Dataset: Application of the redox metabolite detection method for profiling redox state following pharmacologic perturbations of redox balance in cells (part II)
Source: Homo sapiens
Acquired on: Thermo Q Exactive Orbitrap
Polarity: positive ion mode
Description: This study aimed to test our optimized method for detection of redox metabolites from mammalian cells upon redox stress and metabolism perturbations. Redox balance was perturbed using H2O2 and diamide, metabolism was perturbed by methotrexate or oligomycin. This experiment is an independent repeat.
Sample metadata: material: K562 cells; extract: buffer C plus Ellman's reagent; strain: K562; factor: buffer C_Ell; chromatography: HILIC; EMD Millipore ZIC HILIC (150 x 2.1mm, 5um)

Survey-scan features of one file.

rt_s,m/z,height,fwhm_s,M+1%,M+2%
134,192.159,1.8e6,6,-,-
134,180.102,1.7e6,9,-,-
134,287.232,1.2e6,9,-,-
136,74.096,2.0e7,15,-,-
143,195.122,2.4e7,13,9,1
143,240.180,3.9e6,13,11,-
143,212.149,1.2e6,13,-,-
145,139.123,4.2e6,13,7,-
145,114.091,1.7e6,17,-,-
147,160.076,1.6e6,11,11,-
149,74.096,1.8e7,11,-,-
153,151.096,2.4e6,6,-,-
158,93.037,2.6e6,11,-,-
158,239.139,1.7e6,28,-,-
160,151.096,1.7e7,9,7,-
160,168.123,3.7e6,11,7,-
160,196.154,1.5e6,11,-,-
162,194.081,3.9e6,17,12,-
162,355.063,1.3e6,17,19,-
164,136.062,1.4e6,17,6,-
166,298.096,3.6e7,17,11,4
166,130.086,1.4e6,15,-,-
171,130.159,2.0e6,52,11,-
175,74.096,1.8e7,32,-,-
175,79.019,4.3e6,13,-,-
175,79.002,1.6e6,9,-,-
177,123.055,8.2e6,6,-,-
177,79.117,1.2e6,9,-,-
179,157.035,6.5e7,11,5,9
179,80.024,4.0e7,13,10,4
179,80.020,1.3e7,15,-,-
179,79.019,1.1e7,9,-,-
179,79.039,4.3e6,9,-,-
179,79.014,2.9e6,9,-,-
179,79.004,1.9e6,15,-,-
182,79.021,1.6e9,9,0,5
182,123.055,2.8e7,9,6,-
182,158.035,1.1e6,11,-,-
184,79.024,9.1e6,15,-,-
184,79.025,2.9e6,15,-,-
184,79.012,1.5e6,9,-,-
184,79.029,1.4e6,11,-,-
184,417.020,1.3e6,15,-,-
186,246.170,8.3e7,15,12,1
186,167.093,3.1e6,13,-,-
186,79.040,2.3e6,13,-,-
188,79.024,3.1e6,15,-,-
190,79.021,5.6e8,9,-,-
190,97.076,1.5e7,9,5,2
190,124.087,3.1e6,11,-,-
190,144.982,1.5e6,22,-,-
192,355.063,2.7e7,15,18,4
197,79.021,1.7e8,13,-,-
197,477.950,4.9e6,26,17,16
197,284.196,1.2e6,105,-,-
199,505.981,1.1e6,28,18,18
201,130.159,2.1e6,43,-,-
203,74.096,1.4e7,6,-,-
207,79.021,7.2e7,9,-,-
207,185.092,2.7e6,15,9,-
209,353.116,1.6e7,30,17,-
209,74.096,1.4e7,17,-,-
209,124.087,4.1e6,28,-,-
212,127.086,2.0e6,11,-,-
212,377.145,1.6e6,21,18,-
214,170.081,8.6e7,9,9,1
214,137.046,1.2e6,15,-,-
216,232.154,1.9e7,19,11,1
216,152.070,8.5e6,13,8,-
216,309.126,1.7e6,28,16,-
218,79.021,4.8e7,9,-,-
220,474.009,5.2e7,23,19,11
222,79.021,4.3e7,9,-,-
222,878.876,5.1e6,17,36,32
222,466.907,2.8e6,23,-,-
222,687.214,2.2e6,66,-,-
222,150.112,1.6e6,15,7,-
222,445.952,1.3e6,17,-,-
224,168.065,3.9e6,13,9,-
224,873.920,2.4e6,21,36,29
224,410.940,1.9e6,30,-,-
224,150.055,1.6e6,13,-,-
229,445.977,1.9e8,30,17,12
229,450.932,1.7e7,21,16,12
229,846.903,2.5e6,11,37,29
231,335.105,6.6e7,32,18,4
233,79.021,2.1e7,11,-,-
250,442.036,1.1e7,40,18,-
254,136.062,3.0e6,8,-,-
265,218.138,1.8e7,17,11,-
265,811.974,3.1e6,34,-,-
267,414.034,5.0e6,40,16,-
267,79.021,4.9e6,8,-,-
269,378.968,6.8e6,40,-,-
269,117.085,4.5e6,6,8,-
269,414.028,4.0e6,30,-,-
269,414.042,2.3e6,36,-,-
273,114.066,3.2e7,13,4,-
273,117.085,6.8e6,11,-,-
273,810.979,5.1e6,32,-,-
